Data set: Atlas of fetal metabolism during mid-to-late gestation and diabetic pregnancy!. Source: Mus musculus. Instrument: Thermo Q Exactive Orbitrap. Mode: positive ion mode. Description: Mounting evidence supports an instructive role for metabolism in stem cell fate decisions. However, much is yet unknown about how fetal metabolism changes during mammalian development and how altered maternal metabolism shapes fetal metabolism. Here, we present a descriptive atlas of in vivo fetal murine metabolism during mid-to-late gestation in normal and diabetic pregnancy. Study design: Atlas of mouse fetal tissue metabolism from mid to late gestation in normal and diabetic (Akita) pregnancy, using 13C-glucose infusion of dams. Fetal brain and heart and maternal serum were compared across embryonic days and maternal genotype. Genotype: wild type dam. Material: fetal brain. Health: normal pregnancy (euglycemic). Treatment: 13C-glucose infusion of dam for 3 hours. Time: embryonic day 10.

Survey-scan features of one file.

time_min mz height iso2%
16.94 412.8219 1.4e5 -
16.94 518.8116 1.4e5 -
16.94 308.8554 9.3e4 -
16.94 512.8039 7.9e4 -
16.94 352.8451 7.8e4 -
16.94 414.8454 6.5e4 -
16.94 246.8815 5.6e4 -
16.94 742.7678 5.5e4 -
16.94 848.7323 5.4e4 -
16.94 184.9465 5.4e4 -
16.94 702.7498 4.8e4 -
16.94 160.8466 4.8e4 -
16.94 494.7669 4.2e4 -
16.94 706.7851 3.7e4 -
16.94 932.7153 3.2e4 -
16.94 786.7323 3.1e4 -
16.94 870.7132 2.8e4 -
16.94 622.8021 2.6e4 -
16.94 826.7492 2.1e4 -
16.94 653.8026 2.0e4 -
17.00 344.8392 2.0e5 -
17.00 574.8040 1.8e5 -
17.00 80.9543 1.8e5 -
17.00 322.8315 1.6e5 -
17.00 366.8212 1.6e5 -
17.00 260.8572 1.6e5 -
17.00 428.8215 1.5e5 -
17.00 596.7859 1.2e5 -
17.00 284.8757 1.1e5 -
17.00 79.9903 9.6e4 -
17.00 388.8029 8.1e4 -
17.00 490.8220 7.9e4 -
17.00 764.7501 7.3e4 -
17.00 658.7864 7.3e4 -
17.00 406.8395 6.4e4 -
17.00 308.8813 5.9e4 -
17.00 192.9646 5.6e4 -
17.00 590.7778 5.6e4 -
17.00 534.7855 5.2e4 -
17.00 124.9438 5.0e4 -
17.00 346.8371 4.9e4 -
17.00 184.9287 4.4e4 -
17.00 618.7676 4.2e4 -
17.00 576.8022 4.1e4 -
17.00 472.7856 3.9e4 -
17.00 428.7962 3.8e4 -
17.00 360.8129 3.7e4 -
17.00 368.8191 3.7e4 -
17.00 324.8295 3.5e4 -
17.00 222.9014 3.4e4 -
17.00 392.8631 3.1e4 -
17.00 598.7840 3.1e4 -
17.00 272.0323 2.9e4 -
17.00 277.0943 2.9e4 -
17.00 164.8975 2.8e4 -
17.00 476.8462 2.8e4 -
17.00 240.8858 2.4e4 -
17.00 674.7591 2.2e4 -
17.00 556.7672 2.2e4 -
17.00 324.8557 2.1e4 -
17.00 198.9227 2.1e4 -
17.00 682.7667 2.1e4 -
17.00 78.9485 2.0e4 -
17.05 144.9728 1.8e5 -
17.05 138.9193 1.8e5 -
17.05 178.8732 1.1e5 -
17.05 96.9281 9.7e4 -
17.05 322.8573 9.4e4 -
17.05 284.8370 8.2e4 -
17.05 450.8036 5.3e4 -
17.05 218.8657 5.3e4 -
17.05 136.0214 5.1e4 -
17.05 160.9549 5.0e4 -
17.05 298.8129 4.7e4 -
17.05 160.9229 4.4e4 -
17.05 144.9352 4.4e4 -
17.05 612.7595 4.0e4 -
17.05 140.9173 3.6e4 -
17.05 262.8553 3.5e4 -
17.05 430.8196 3.4e4 -
17.05 444.7954 3.4e4 -
17.05 382.7952 3.0e4 -
17.05 78.9747 2.9e4 -
17.05 144.9394 2.6e4 -
17.05 243.9802 2.6e4 -
17.05 696.7411 2.5e4 -
17.05 288.0062 2.3e4 -
17.05 718.7227 2.2e4 -
17.05 506.7956 1.9e4 -
17.11 112.9800 2.2e5 -
17.11 144.9096 8.8e4 -
17.11 258.9361 4.1e4 -
17.11 160.8807 3.0e4 -
17.11 184.8946 2.6e4 -
17.11 89.0690 2.3e4 -
17.11 232.0400 2.1e4 -
17.11 212.0325 1.5e4 -
17.11 200.9245 1.5e4 -
17.11 125.0711 1.3e4 -
17.11 146.9802 1.3e4 -
17.16 144.9470 1.3e5 -
17.16 152.9720 1.2e5 -
17.16 111.9790 1.6e4 -
17.16 717.7754 1.1e4 -
17.16 257.1485 1.0e4 -
17.22 168.8889 2.6e4 -
17.22 184.8547 2.3e4 -
17.22 160.8485 1.9e4 -
17.22 143.9848 1.2e4 -
17.22 165.0119 1.1e4 -
17.27 276.1952 4.3e4 -
17.27 142.0055 2.3e4 -
17.38 118.0726 6.7e3 -
17.44 212.0596 2.4e4 -
17.50 147.1684 4.7e3 -
17.56 118.0522 7.3e3 -
17.56 718.7239 6.2e3 -
17.56 203.2229 4.8e3 -
17.62 696.7415 1.4e4 -
17.62 576.8022 8.3e3 -
17.62 780.7240 7.0e3 -
17.62 368.8189 6.5e3 -
17.62 510.7418 5.9e3 -
17.62 634.7405 5.7e3 -
17.68 612.7597 1.6e4 -
17.68 228.1956 1.2e4 -
17.68 712.7151 8.7e3 -
17.68 430.8199 7.7e3 -
17.68 674.7589 5.9e3 -
17.68 235.1170 5.2e3 -
17.68 253.1797 4.6e3 -
17.74 176.8752 1.7e5 -
17.74 216.8675 7.9e4 -
17.74 282.8390 7.5e4 -
17.74 344.8392 4.4e4 -
17.74 260.8572 3.4e4 -
17.74 298.8130 2.7e4 -
17.74 590.7779 2.1e4 -
17.74 322.8574 1.9e4 -
17.74 360.8131 1.9e4 -
17.74 218.8656 1.7e4 -
17.74 444.7953 1.6e4 -
17.74 382.7956 1.5e4 -
17.74 284.8371 1.4e4 -
17.74 606.7521 1.2e4 -
17.74 276.8312 1.1e4 -
17.74 628.7336 9.7e3 -
17.74 346.8371 8.6e3 -
17.74 528.7777 8.5e3 -
17.74 506.7965 8.2e3 -
17.74 338.8053 8.1e3 -
17.74 422.8133 7.1e3 -
17.74 446.7932 7.1e3 -
17.74 262.8554 6.9e3 -
17.74 300.8111 6.7e3 -
17.74 240.8860 6.6e3 -
17.74 404.7772 6.5e3 -
17.74 592.7764 6.0e3 -
17.74 160.9240 4.9e3 -
17.74 279.0927 4.8e3 -
17.74 160.9083 3.8e3 -
17.80 212.1298 3.8e4 -
17.80 178.8733 3.2e4 -
17.80 324.8555 1.8e4 -
17.80 238.8906 1.4e4 -
17.80 340.8300 1.4e4 -
17.80 274.8580 1.1e4 -
17.80 172.9193 9.1e3 -
17.80 422.7763 8.2e3 -
17.80 212.1352 7.7e3 -
17.80 516.8426 7.1e3 -
17.80 304.8623 6.6e3 -
17.80 344.8544 6.6e3 -
17.80 320.8361 6.2e3 -
17.80 360.8280 4.9e3 -
17.80 594.7097 4.7e3 -
17.80 351.1307 4.4e3 -
17.86 258.8840 2.0e4 -
17.86 218.8914 1.9e4 -
17.86 234.8696 1.7e4 -
17.86 137.9802 1.6e4 -
17.86 196.8779 1.4e4 -
17.86 166.1073 1.3e4 -
17.86 406.8020 1.1e4 -
17.86 194.8768 1.1e4 -
17.86 153.9577 1.0e4 -
17.86 390.8274 9.4e3 -
17.86 200.9350 8.9e3 -
17.86 174.8958 7.5e3 -
17.86 277.1986 7.4e3 -
17.86 184.0730 7.4e3 -
17.86 220.8897 7.3e3 -
17.86 472.7717 7.1e3 -
17.86 118.1204 7.0e3 -
17.86 316.8148 6.7e3 -
17.86 488.7464 6.3e3 -
17.86 244.9247 5.8e3 -
17.86 260.8821 5.7e3 -
17.86 250.8432 5.6e3 -
17.86 528.7407 4.9e3 -
17.86 512.7662 4.8e3 -
17.86 244.9077 4.7e3 -
17.92 212.1754 4.3e4 -
17.92 300.8408 1.4e4 -
17.92 152.9201 1.1e4 -
17.92 196.9378 6.8e3 -
17.92 218.8595 6.4e3 -
17.92 258.8519 6.2e3 -
17.92 202.8859 5.2e3 -
17.98 156.9453 2.2e4 -
17.98 178.9029 2.2e4 -
17.98 219.9292 1.1e4 -
17.98 211.9571 6.1e3 -
17.98 235.9567 5.2e3 -
17.98 278.9119 4.7e3 -
17.98 112.9315 4.2e3 -
17.98 344.8834 3.5e3 -
18.04 202.9178 3.9e4 24
18.04 218.8954 3.3e4 -
18.04 242.9101 2.6e4 -
18.04 136.9462 2.2e4 -
18.04 284.8668 1.9e4 -
18.04 158.9219 1.6e4 -
18.04 356.8885 7.2e3 -
18.04 234.9225 6.2e3 -
18.04 242.8779 6.0e3 -
18.04 138.9438 4.7e3 -
18.04 101.0713 4.3e3 -
18.10 209.0687 4.4e4 -
18.10 180.9039 2.1e4 -
18.10 142.0265 1.9e4 -
18.10 378.8722 9.0e3 -
18.10 212.0738 8.3e3 -
18.10 374.8529 7.2e3 -
18.10 218.0421 7.0e3 -
18.10 220.8963 6.9e3 -
18.10 212.1184 6.5e3 -
18.10 289.9334 6.4e3 -
18.10 312.8995 6.2e3 -
18.10 276.8855 4.8e3 -
18.10 300.2011 4.3e3 -
18.10 342.1692 3.8e3 -
18.10 151.0865 3.7e3 -
18.16 212.0139 4.1e4 -
18.16 438.8384 7.9e3 -
18.16 118.0525 6.5e3 -
18.16 328.9096 6.3e3 -
18.16 358.9177 5.7e3 -
18.16 183.1014 4.6e3 -
18.16 362.0223 4.2e3 -
18.16 198.0070 4.1e3 -
18.16 147.1684 4.0e3 -
18.16 390.8761 3.8e3 -
18.16 173.1362 3.6e3 -
18.16 189.1232 3.5e3 -
18.16 156.9806 3.3e3 -
18.22 296.0508 7.7e3 -
18.22 226.9039 6.1e3 -
18.22 340.0401 4.9e3 -
18.22 284.9194 4.1e3 -
18.22 180.1017 3.7e3 -
18.22 322.9021 3.7e3 -
18.22 150.0266 3.6e3 -
18.22 87.0446 3.2e3 -
18.29 206.9433 1.5e4 -
18.29 358.8781 5.8e3 -
18.29 216.1231 3.5e3 -
18.35 186.9439 7.3e4 14
18.35 202.9215 5.7e4 -
18.35 142.9480 4.8e4 -
18.35 140.9714 3.7e4 -
18.35 226.9361 3.5e4 13
18.35 164.9299 3.3e4 -
18.35 268.8928 2.2e4 -
18.35 218.9483 2.2e4 -
18.35 292.9075 1.6e4 -
18.35 398.8722 4.7e3 -
18.35 204.9224 4.3e3 -
18.35 280.9106 4.1e3 -
18.41 406.8867 8.8e3 -
18.41 264.9331 6.8e3 -
18.41 104.0991 3.4e3 -
18.47 228.9505 1.2e4 -
18.47 362.8970 1.0e4 -
18.47 198.9616 9.1e3 -
18.47 306.9278 6.4e3 -
18.47 298.9213 5.6e3 -
18.47 224.9407 4.5e3 -
18.47 244.9021 4.5e3 -
18.47 524.8562 4.4e3 -
18.53 120.9724 5.2e4 12
18.53 212.0110 4.1e4 -
18.53 162.9289 3.8e4 -
18.53 136.9497 2.0e4 -
18.53 212.0542 9.2e3 -
18.53 422.8632 8.8e3 -
18.53 222.9209 7.8e3 -
18.53 260.9117 7.7e3 -
18.53 258.9280 5.2e3 -
18.53 405.1985 4.7e3 -
18.53 159.9955 4.5e3 -
18.53 240.9186 3.8e3 -
18.53 284.2942 3.8e3 -
18.59 203.9555 3.1e4 -
18.59 262.9377 8.5e3 -
18.59 201.9726 8.3e3 -
18.59 177.9934 7.4e3 -
18.59 200.9506 3.8e3 -
18.59 200.2011 3.6e3 -
18.65 126.0526 8.1e3 -
18.65 212.1148 8.0e3 -
18.65 212.0780 7.4e3 -
18.65 100.0397 3.8e3 -
18.65 288.1951 3.2e3 -
18.71 340.9149 1.7e4 -
18.71 185.1537 3.7e3 -
18.71 138.0662 3.5e3 -
18.77 200.1643 3.3e3 -
18.83 212.0140 4.4e4 -
18.83 220.9249 8.7e3 -
18.83 244.9334 4.3e3 -
18.89 143.0395 1.3e5 -
18.89 296.9254 2.1e4 -
18.89 196.9667 1.1e4 -
18.89 223.9540 1.0e4 -
18.89 148.0966 6.1e3 -
18.89 151.0864 4.2e3 -
18.89 160.1079 4.0e3 -
18.89 84.0813 3.5e3 -
18.95 239.9321 7.2e3 -
18.95 384.9044 6.4e3 -
18.95 400.8811 5.2e3 -
18.95 161.9986 4.8e3 -
18.95 215.0761 4.3e3 -
18.95 238.8982 4.2e3 -
18.95 308.0903 4.1e3 -
18.95 173.1363 4.0e3 -
18.95 538.8385 3.5e3 -
18.95 300.2013 3.4e3 -
18.95 127.0753 3.3e3 -
19.01 212.1262 3.8e4 -
19.01 212.0743 7.9e3 -
19.01 278.9275 4.6e3 -
19.01 358.8882 3.8e3 -
19.01 172.1694 3.4e3 -
19.07 118.1003 5.8e3 -
19.07 454.8688 4.5e3 -
19.07 164.1281 4.0e3 -
19.13 212.1776 4.9e4 -
19.13 458.8850 3.8e3 -
19.19 219.9825 3.5e4 -
19.19 370.2328 4.3e3 -
19.25 212.0607 4.2e4 -
19.25 143.0701 4.6e3 -
19.25 104.0990 4.2e3 -
19.25 200.2010 3.6e3 -
19.31 356.8890 3.4e3 -
19.37 188.0917 4.2e3 -
19.37 206.1388 3.9e3 -
19.43 102.0133 7.2e3 -
19.43 147.0762 5.0e3 -
19.43 174.1488 4.3e3 -
19.49 223.9798 4.9e3 -
19.49 178.9561 3.7e3 -
19.49 200.1643 3.5e3 -
19.61 217.9497 1.2e4 -
19.61 437.8979 6.1e3 -
19.61 415.9156 4.2e3 -
19.61 419.8916 3.6e3 -
19.61 428.2744 3.1e3 -
19.67 222.9458 8.1e3 -
19.67 240.0477 6.3e3 -
19.67 288.1951 3.9e3 -
19.73 280.9832 5.2e3 -
19.73 286.2007 3.5e3 -
19.79 347.9805 4.3e3 -
19.79 545.9977 4.0e3 -
19.85 212.0155 3.5e4 -
19.85 162.0704 1.1e4 -
19.91 275.9561 4.1e3 -
19.97 212.1205 5.7e3 -
19.97 235.9774 4.8e3 -
19.97 118.0908 3.7e3 -
20.03 212.0632 3.6e4 -
20.03 212.1386 1.1e4 -
20.03 319.9290 4.9e3 -
20.03 195.0050 3.4e3 -
20.03 198.0074 3.3e3 -
20.09 99.0557 3.9e3 -
20.09 150.0265 3.8e3 -
20.09 187.1327 3.2e3 -
20.15 89.1078 1.2e5 -
20.15 212.1282 4.4e4 -
20.15 72.0814 2.8e4 -
20.15 201.1234 5.7e3 -
20.15 104.0989 4.5e3 -
20.21 242.9992 6.8e3 -
20.21 288.1951 4.5e3 -
20.27 212.0740 9.6e3 -
20.27 128.0706 6.1e3 -
